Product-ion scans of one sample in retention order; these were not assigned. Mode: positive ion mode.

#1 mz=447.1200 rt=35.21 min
over 50%: 361.0246 | 15 to 50%: 149.0443	343.0140	359.0267	360.0288	409.3056	410.3090 | 4 to 15%: 151.0410	326.9810	341.0152

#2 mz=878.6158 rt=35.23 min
over 50%: 860.6054 | 15 to 50%: 536.5099	819.5126 | 4 to 15%: 695.5048 | up to 4%: 183.9950	554.5798	698.6281	820.5712	861.5677

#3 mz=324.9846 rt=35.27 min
over 50%: 269.1155	307.2452 | 15 to 50%: 251.2940	255.1886	265.2584	280.9974	283.2817	289.1794	306.2715	308.1906

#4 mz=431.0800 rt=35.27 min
over 50%: 149.0442	361.0244 | 15 to 50%: 91.0571	151.0407	167.0546	326.9825	343.0135 | 4 to 15%: 344.9950	359.0262	360.0281

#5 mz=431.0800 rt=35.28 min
over 50%: 342.9954 | 15 to 50%: 341.0134	342.0130 | 4 to 15%: 361.0665 | up to 4%: 311.2784

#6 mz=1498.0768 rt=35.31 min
over 50%: 718.5463	780.5864 | 4 to 15%: 732.5573	794.6076	806.5858	901.6458	963.6924	1439.1228 | up to 4%: 692.5847	719.2446

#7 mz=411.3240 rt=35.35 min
over 50%: 355.2580	396.2990 | 15 to 50%: 123.1168	213.8243	233.7717	299.1976	327.0779	340.2325	340.9968	369.1245

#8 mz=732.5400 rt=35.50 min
over 50%: 184.0264 | 15 to 50%: 185.0407 | 4 to 15%: 186.0152 | up to 4%: 714.6553

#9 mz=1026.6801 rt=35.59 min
over 50%: 1008.6586 | 4 to 15%: 520.5794	521.5857	522.5030	540.6334	846.7684	864.7406 | up to 4%: 534.2922	841.6922	845.7567

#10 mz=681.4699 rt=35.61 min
over 50%: 561.3782	663.4713 | 15 to 50%: 543.3727	545.3793	625.4120 | 4 to 15%: 259.0315	393.3094	557.4691	597.3932	607.4679

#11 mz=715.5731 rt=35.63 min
over 50%: 183.9960	574.5028 | 4 to 15%: 573.4919	656.4659	697.5601 | up to 4%: 184.8849	575.1382

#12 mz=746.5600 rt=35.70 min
over 50%: 184.0065 | 15 to 50%: 184.9862	388.2252 | 4 to 15%: 186.0043	359.2271	386.2161	605.5499	728.5432 | up to 4%: 408.2571	622.5759

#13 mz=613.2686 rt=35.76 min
over 50%: 557.3764	596.2816 | 15 to 50%: 239.1813	339.9722	595.6135 | 4 to 15%: 327.2518	501.2523	556.4227 | up to 4%: 269.1559	594.5275

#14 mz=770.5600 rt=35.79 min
over 50%: 184.0145 | 15 to 50%: 185.0205	646.5011 | 4 to 15%: 185.9955	629.5681	752.5040 | up to 4%: 386.2473	711.5231	753.5919

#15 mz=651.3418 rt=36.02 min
over 50%: 295.2296	595.3467	634.2028 | 15 to 50%: 321.9615 | 4 to 15%: 184.0054	193.0412	277.2329	341.2657	539.3068	594.5129

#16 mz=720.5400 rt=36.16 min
over 50%: 184.0146	336.2037 | 15 to 50%: 185.0089	385.2655	702.4990 | 4 to 15%: 186.0299	360.2465	362.2333	364.1605	579.5817

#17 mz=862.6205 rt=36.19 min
over 50%: 184.0724 | 15 to 50%: 207.9973	236.0280	775.5145 | 4 to 15%: 120.9656	152.1601	182.1887	283.0140	591.8976	677.5394

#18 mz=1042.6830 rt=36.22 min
over 50%: 556.5853 | 15 to 50%: 538.6331	718.5543	880.5933	1024.8154 | 4 to 15%: 1025.6776	1032.7263 | up to 4%: 714.1013	892.2884	972.1293

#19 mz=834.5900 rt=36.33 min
over 50%: 184.0094 | 15 to 50%: 185.0052	649.5108	747.5219 | 4 to 15%: 185.9893	563.5309	676.4891	816.6648 | up to 4%: 647.5582	748.5709

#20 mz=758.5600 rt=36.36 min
over 50%: 184.0092 | 15 to 50%: 185.0011 | 4 to 15%: 186.0030	699.5559 | up to 4%: 617.5651

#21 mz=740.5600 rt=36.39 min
over 50%: 184.0240	599.4996 | 15 to 50%: 681.4592 | 4 to 15%: 557.4761	597.5121	598.5065	723.3677	740.5594 | up to 4%: 600.1708	722.5035

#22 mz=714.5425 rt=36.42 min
over 50%: 184.0013	573.4957 | 15 to 50%: 655.4979 | up to 4%: 184.8126	476.3338	502.2935	654.5147	696.5051

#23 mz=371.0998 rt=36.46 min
over 50%: 285.0085 | 15 to 50%: 91.0572	314.1865	315.1897	355.0687 | 4 to 15%: 268.9783	299.0604	325.3279	355.2254	356.2282

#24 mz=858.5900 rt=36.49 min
over 50%: 184.0169 | 15 to 50%: 673.5469 | 4 to 15%: 282.9311	577.6321	599.5472	659.6696	771.5590	799.6087	840.6107	841.5935

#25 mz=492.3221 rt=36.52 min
over 50%: 270.2781 | 15 to 50%: 205.1579	435.3376	436.3417 | 4 to 15%: 184.0727	210.1838	254.2826	380.1678	445.2802	492.3148

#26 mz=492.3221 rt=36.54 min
over 50%: 475.3108 | 15 to 50%: 436.2559	474.4273 | 4 to 15%: 270.2484	435.2605	437.3185 | up to 4%: 205.2054	380.2596	419.3498

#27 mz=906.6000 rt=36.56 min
over 50%: 847.5422	888.6389 | 15 to 50%: 302.1897	646.5155	832.6875 | 4 to 15%: 309.2247	728.4777	846.5793	862.9327	884.3204

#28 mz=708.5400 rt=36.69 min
over 50%: 184.0727 | 15 to 50%: 185.0763 | 4 to 15%: 124.9995	186.0770

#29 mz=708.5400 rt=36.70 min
over 50%: 184.0003 | 15 to 50%: 184.9977	350.2213	652.4445 | 4 to 15%: 186.0190	359.2160	690.4794

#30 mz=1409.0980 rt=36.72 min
over 50%: 703.6119	706.5855	889.6519 | 4 to 15%: 704.6382	705.6539	720.6122	887.6982	888.8209 | up to 4%: 717.6014	890.2549

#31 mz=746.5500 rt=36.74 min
over 50%: 184.0094	362.2186 | 15 to 50%: 185.0003	385.2551	388.2546	728.5273 | 4 to 15%: 186.0109	359.2811	386.2171	605.4628

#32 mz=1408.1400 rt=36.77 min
over 50%: 703.6052	704.6349	705.6110	887.6804 | 15 to 50%: 886.7007	888.6868 | 4 to 15%: 718.6953 | up to 4%: 367.2223	686.6478	706.5517

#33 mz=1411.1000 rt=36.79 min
over 50%: 704.6006	706.5695	707.5623	890.6614	891.6390 | 15 to 50%: 703.6995	705.6157	708.5734	889.6699 | 4 to 15%: 721.6572

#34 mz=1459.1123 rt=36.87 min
over 50%: 756.5823	939.6266 | 15 to 50%: 703.5847 | 4 to 15%: 770.6866 | up to 4%: 717.6229	859.7693

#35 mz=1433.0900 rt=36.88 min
over 50%: 703.5791	730.5669	913.6128 | 4 to 15%: 744.5957 | up to 4%: 717.6144	725.6635	727.6420	729.5389

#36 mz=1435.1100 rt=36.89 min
over 50%: 703.5948	732.5856	915.6632 | 4 to 15%: 704.6649	730.6039	731.5757	746.6106	914.6704 | up to 4%: 717.6085	913.6909

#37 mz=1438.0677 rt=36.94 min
over 50%: 706.5647	732.5946 | 15 to 50%: 720.5929 | 4 to 15%: 707.5035	746.6111	915.6404	916.6796	917.6821	918.7609	1379.1476

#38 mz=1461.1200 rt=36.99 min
over 50%: 757.5781	758.5588	940.6454	941.6207 | 15 to 50%: 703.6017	704.5937	705.6683	756.5444	939.6887 | 4 to 15%: 718.7037

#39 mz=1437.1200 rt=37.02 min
over 50%: 704.6893	733.6134	734.5905	916.6398	917.6495 | 15 to 50%: 703.5549	705.6824	706.5527	732.5786	915.6338

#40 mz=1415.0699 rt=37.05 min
over 50%: 707.5667	708.5637 | 15 to 50%: 706.5818	709.5967	722.5757 | 4 to 15%: 720.6465	721.6509	723.6232	892.6277	1356.1068

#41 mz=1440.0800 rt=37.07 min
over 50%: 707.5620	708.5703	732.5836	733.5952	734.5856 | 15 to 50%: 706.5468 | 4 to 15%: 721.6641	747.6172	748.6335	1381.0571

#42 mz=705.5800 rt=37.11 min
over 50%: 184.0726 | 15 to 50%: 185.0763 | 4 to 15%: 186.0768 | up to 4%: 124.9995

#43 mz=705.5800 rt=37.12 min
over 50%: 184.0228 | 15 to 50%: 185.0119	687.5779 | 4 to 15%: 186.0322

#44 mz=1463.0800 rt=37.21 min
over 50%: 706.5160	707.5669	756.5586	757.5802 | 15 to 50%: 730.5690	732.5794	733.5571	760.7029	943.7380 | 4 to 15%: 731.5618

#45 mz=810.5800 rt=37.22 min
over 50%: 184.0726 | 15 to 50%: 185.0762	186.0770 | 4 to 15%: 187.0807 | up to 4%: 104.1066	124.9995

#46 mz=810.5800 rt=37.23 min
over 50%: 184.0225 | 15 to 50%: 185.0013	186.0082 | 4 to 15%: 187.0059	625.5694	725.5873	750.5839	792.6147	793.5146 | up to 4%: 669.6285

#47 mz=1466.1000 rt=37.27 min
over 50%: 732.5836	733.5852	734.5820 | 4 to 15%: 746.5701	747.6148	748.5922	760.6053	916.6394	917.7551	1407.0282

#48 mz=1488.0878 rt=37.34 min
over 50%: 706.5701	732.5637	756.5841	782.6083 | 15 to 50%: 796.6744 | 4 to 15%: 720.5328	746.6709	770.6463	781.5966	1429.1237

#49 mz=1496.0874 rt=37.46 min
over 50%: 732.5681	764.5737 | 4 to 15%: 706.6377	746.6239	778.6674	790.6143	915.6924	947.6777	1437.0603

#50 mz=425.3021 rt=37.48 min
over 50%: 369.2525 | 15 to 50%: 203.0996	257.0944	313.1537 | 4 to 15%: 175.1050	233.1679	368.2751	407.2532 | up to 4%: 204.0662	243.0643

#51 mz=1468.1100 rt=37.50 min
over 50%: 733.5632	734.5615	735.5715 | 15 to 50%: 703.5825	732.5582	736.5716	764.5588	765.5471	947.6027	948.6019

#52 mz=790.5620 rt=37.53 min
over 50%: 605.5807 | 15 to 50%: 184.0506 | 4 to 15%: 649.5720 | up to 4%: 524.3803	606.2827

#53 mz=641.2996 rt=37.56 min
over 50%: 267.2525	624.2397 | 15 to 50%: 340.0006	584.3713	585.4113 | up to 4%: 249.2914	528.3676	583.3637	622.7023

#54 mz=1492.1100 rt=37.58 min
over 50%: 732.5986	733.5901	734.5779	758.6066	759.5948	760.6232 | 15 to 50%: 773.6337 | 4 to 15%: 747.5850	774.6320	1433.1635

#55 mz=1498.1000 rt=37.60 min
over 50%: 732.5891	733.5913	764.5858	765.5931	766.5804 | 15 to 50%: 734.5874 | 4 to 15%: 746.6110	747.6814	780.6342	1439.2213

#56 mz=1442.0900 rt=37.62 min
over 50%: 184.0727 | 15 to 50%: 185.0763 | 4 to 15%: 186.0773 | up to 4%: 124.9993

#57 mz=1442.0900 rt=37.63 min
over 50%: 707.5735	708.5723	709.5858	733.5808	734.5923	735.6207 | 15 to 50%: 706.5643	710.6057	732.6101	736.7021

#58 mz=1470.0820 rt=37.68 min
over 50%: 706.5438	764.5917 | 4 to 15%: 720.5692	734.5844	735.5952	736.5774	778.6185	889.6647	947.7180	1411.1428

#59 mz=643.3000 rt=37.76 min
over 50%: 626.1977 | 15 to 50%: 267.2083 | 4 to 15%: 268.2273	269.2252	339.9933	341.0134	341.9610	624.9902 | up to 4%: 249.2486	586.3654

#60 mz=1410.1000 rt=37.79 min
over 50%: 703.6263	704.6078	706.5330	707.5768	889.6145	890.6432 | 15 to 50%: 678.5695	732.5663 | 4 to 15%: 720.6562	721.6578

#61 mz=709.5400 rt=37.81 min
over 50%: 184.0726 | 15 to 50%: 185.0762	186.0770 | up to 4%: 187.0804

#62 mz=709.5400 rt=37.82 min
over 50%: 184.0376 | 15 to 50%: 185.0254	186.0303 | 4 to 15%: 187.0032	625.3839	653.4274 | up to 4%: 691.4620

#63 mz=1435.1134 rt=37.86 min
over 50%: 703.6006	732.5674	915.6385 | 4 to 15%: 746.5959 | up to 4%: 717.6383	835.7318	886.6780	916.6000

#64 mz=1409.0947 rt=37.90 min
over 50%: 703.6090	706.6169	889.6320 | 4 to 15%: 720.6317 | up to 4%: 685.6302	704.5182	705.6750	717.6741	733.5646	1350.2240

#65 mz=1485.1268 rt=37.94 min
over 50%: 703.5847	782.5870	965.6554 | 4 to 15%: 733.5704	796.6180 | up to 4%: 717.6927	732.6001	752.5980	753.5912	783.6292

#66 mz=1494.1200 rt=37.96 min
over 50%: 733.5702	734.5740	735.5901	759.6006	760.6083	761.5959 | 15 to 50%: 732.5775	736.5474	758.5920	762.6044

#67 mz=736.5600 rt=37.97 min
over 50%: 184.0726 | 15 to 50%: 185.0762	186.0770 | 4 to 15%: 187.0802 | up to 4%: 124.9994

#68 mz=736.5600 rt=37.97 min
over 50%: 184.0219 | 15 to 50%: 185.0083	186.0282	187.0012 | up to 4%: 188.0208	595.5085	677.4924	718.4995

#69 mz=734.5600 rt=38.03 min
over 50%: 184.0144 | 15 to 50%: 185.0238 | 4 to 15%: 186.0209

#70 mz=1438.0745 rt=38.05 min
over 50%: 706.5383	732.5863 | 15 to 50%: 720.6575 | 4 to 15%: 746.5735	889.6121	915.7377	1379.1478 | up to 4%: 704.6055	733.5707	916.7284

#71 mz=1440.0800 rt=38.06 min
over 50%: 706.5903	707.5863	708.6027	732.6240	733.6115	734.6064 | 15 to 50%: 747.6438 | 4 to 15%: 721.6215	722.6321	1381.1853

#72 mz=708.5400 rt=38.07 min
over 50%: 184.0727 | 15 to 50%: 185.0764 | 4 to 15%: 186.0771

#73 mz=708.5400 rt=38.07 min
over 50%: 184.0438 | 15 to 50%: 185.0505 | 4 to 15%: 186.0611

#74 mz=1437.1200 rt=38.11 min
over 50%: 704.6561	733.6188	734.6765	916.6688	917.6378 | 15 to 50%: 703.6853	705.5675	732.6141	915.6158 | 4 to 15%: 746.8055

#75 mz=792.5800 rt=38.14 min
over 50%: 184.0029 | 15 to 50%: 607.5631 | 4 to 15%: 184.9922	651.5419 | up to 4%: 605.5581	606.5720	623.5633	733.4221

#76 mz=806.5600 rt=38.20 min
over 50%: 184.0257 | 15 to 50%: 746.5002 | 4 to 15%: 747.5243 | up to 4%: 184.8361	622.5278	623.5684

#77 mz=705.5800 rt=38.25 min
over 50%: 184.0074 | 15 to 50%: 185.0054 | 4 to 15%: 186.0109	687.6667 | up to 4%: 649.4467

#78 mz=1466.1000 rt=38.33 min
over 50%: 732.5417	733.5529	734.5541 | 4 to 15%: 746.6013	747.5679	748.6342	759.6071	916.6522	1407.1543 | up to 4%: 917.6689

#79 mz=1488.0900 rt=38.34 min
over 50%: 706.5764	782.6132 | 4 to 15%: 720.5604	783.6792	796.6610	889.6506	965.7463	967.7557	1429.1017 | up to 4%: 756.6405

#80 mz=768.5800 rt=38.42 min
over 50%: 184.0090 | 15 to 50%: 184.9985	627.5587 | 4 to 15%: 186.0181 | up to 4%: 625.5619

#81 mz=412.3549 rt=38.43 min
over 50%: 395.3857 | 15 to 50%: 112.8388	159.8659	254.2827	351.2625	369.4321	394.3547	394.4246 | 4 to 15%: 313.2568	359.7698

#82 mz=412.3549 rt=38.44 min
over 50%: 283.1186	339.1404	394.4282	395.3392 | 4 to 15%: 356.2112	370.2304 | up to 4%: 260.3168	300.1885	357.3913	377.2875

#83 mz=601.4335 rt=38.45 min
over 50%: 347.1757 | 15 to 50%: 291.1132	403.2377	441.2894 | 4 to 15%: 283.1446	385.2275 | up to 4%: 151.1110	215.0823	339.2068	489.3114

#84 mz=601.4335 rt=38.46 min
over 50%: 545.3936 | 15 to 50%: 403.2269	459.3091 | 4 to 15%: 339.2043	347.1550	395.2765	489.3254 | up to 4%: 283.1299

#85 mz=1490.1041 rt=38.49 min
over 50%: 732.5579	758.5816 | 15 to 50%: 772.6196 | 4 to 15%: 746.5579	783.6053	915.7175	941.7112	1431.1746 | up to 4%: 706.5504	759.2841

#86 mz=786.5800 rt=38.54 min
over 50%: 184.0726 | 15 to 50%: 185.0763	186.0771 | 4 to 15%: 187.0804	645.4825 | up to 4%: 120.9657	124.9993	164.0076

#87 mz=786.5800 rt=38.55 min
over 50%: 183.9959 | 15 to 50%: 184.9814	185.9865	645.4941	743.4760 | 4 to 15%: 186.9719	727.4775 | up to 4%: 663.5051

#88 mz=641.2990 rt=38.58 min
over 50%: 267.2430	624.2276 | 15 to 50%: 339.9839 | up to 4%: 249.2545

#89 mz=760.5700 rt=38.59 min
over 50%: 184.0183 | 15 to 50%: 185.0150 | 4 to 15%: 186.0461

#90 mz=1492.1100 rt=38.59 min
over 50%: 732.5816	733.5790	734.5853	759.5914	760.6053 | 15 to 50%: 758.5753 | 4 to 15%: 746.6573	747.6281	773.6416	774.5671

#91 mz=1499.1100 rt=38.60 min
over 50%: 732.5583	766.5983	767.5999 | 15 to 50%: 733.5825 | 4 to 15%: 746.6987	747.6644	780.6058	781.6281	916.7263	1440.1672

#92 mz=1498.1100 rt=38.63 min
over 50%: 766.5953 | 15 to 50%: 732.5715 | 4 to 15%: 716.5847	746.6279	780.5741	792.6158	915.6388	1439.0781 | up to 4%: 740.6696	782.6437

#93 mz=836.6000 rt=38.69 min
over 50%: 184.0294 | 15 to 50%: 185.0045	651.5698 | 4 to 15%: 186.0004 | up to 4%: 818.4753

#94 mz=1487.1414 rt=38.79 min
over 50%: 705.5970	782.5708	965.6365 | 4 to 15%: 704.7715	783.6290	784.6044	796.6641	966.6183	967.6724 | up to 4%: 703.6877

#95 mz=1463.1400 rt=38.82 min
over 50%: 705.6426	758.6299	941.6632 | 4 to 15%: 704.7514	759.6450	772.6537	942.7405 | up to 4%: 703.6176	719.7820	943.6554

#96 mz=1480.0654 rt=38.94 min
over 50%: 720.5723	721.5439	758.5828	759.5759	760.6043 | 15 to 50%: 722.5931	747.6586 | 4 to 15%: 734.6563	735.6501	773.6815

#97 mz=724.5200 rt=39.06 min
over 50%: 364.2601	365.2544	366.2585 | 15 to 50%: 359.2603	360.2596	361.2557	668.4030	706.5439 | 4 to 15%: 583.5374	648.4520

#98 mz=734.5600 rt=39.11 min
over 50%: 184.0289 | 15 to 50%: 185.0189 | 4 to 15%: 186.0096	350.2017

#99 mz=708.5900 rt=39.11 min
over 50%: 184.0726 | 15 to 50%: 185.0764	186.0770 | up to 4%: 187.0808

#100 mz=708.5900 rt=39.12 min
over 50%: 184.0050 | 15 to 50%: 185.0029	186.0092 | 4 to 15%: 690.6182 | up to 4%: 187.0317

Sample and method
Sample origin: Homo sapiens
Instrument: LTQ Orbitrap Velos
Preparation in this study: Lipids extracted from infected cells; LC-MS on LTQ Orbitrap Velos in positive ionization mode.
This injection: time: 12 h post-infection; strain: 2B4; dose: MOI 5; material: cells; treatment: mock infection; method: lipidomics, positive ionization, LTQ Orbitrap Velos
Project: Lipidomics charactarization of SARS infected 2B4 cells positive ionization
